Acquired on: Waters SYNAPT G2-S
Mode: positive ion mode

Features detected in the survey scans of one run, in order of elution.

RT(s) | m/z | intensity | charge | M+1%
683 | 233.114 | 6.1e2 | - | -
685 | 565.518 | 2.4e3 | - | -
685 | 559.363 | 1.2e3 | - | -
686 | 545.863 | 2.5e3 | 2 | 67
686 | 537.877 | 2.5e3 | 2 | 66
686 | 535.399 | 2.2e3 | - | -
686 | 556.329 | 1.7e3 | 2 | 66
686 | 540.353 | 1.4e3 | - | -
686 | 841.668 | 1.1e3 | - | -
687 | 515.863 | 1.6e3 | - | -
687 | 126.066 | 8.7e2 | - | -
687 | 824.771 | 7.7e2 | - | -
687 | 171.099 | 6.5e2 | - | -
687 | 901.729 | 6.1e2 | - | -
688 | 579.531 | 2.1e3 | - | -
688 | 166.098 | 1.3e3 | - | -
688 | 810.752 | 7.1e2 | - | -
689 | 137.092 | 9.8e2 | - | -
689 | 218.105 | 9.4e2 | - | -
689 | 109.515 | 7.8e2 | - | -
689 | 125.971 | 7.6e2 | - | -
690 | 166.117 | 7.6e2 | - | -
690 | 189.076 | 5.5e2 | - | -
691 | 550.490 | 2.3e3 | - | -
691 | 261.110 | 1.2e3 | - | -
691 | 148.074 | 7.3e2 | - | -
691 | 365.276 | 6.7e2 | - | -
691 | 787.622 | 5.2e2 | - | -
692 | 174.128 | 1.7e3 | - | -
692 | 253.118 | 7.0e2 | - | -
692 | 233.114 | 6.9e2 | - | -
692 | 703.506 | 6.0e2 | - | -
692 | 695.442 | 5.4e2 | - | -
693 | 169.144 | 1.9e3 | - | -
693 | 535.471 | 9.6e2 | - | -
693 | 228.232 | 6.8e2 | - | -
693 | 239.103 | 6.7e2 | - | -
693 | 816.654 | 6.4e2 | - | -
693 | 789.632 | 6.2e2 | - | -
693 | 589.517 | 5.5e2 | - | -
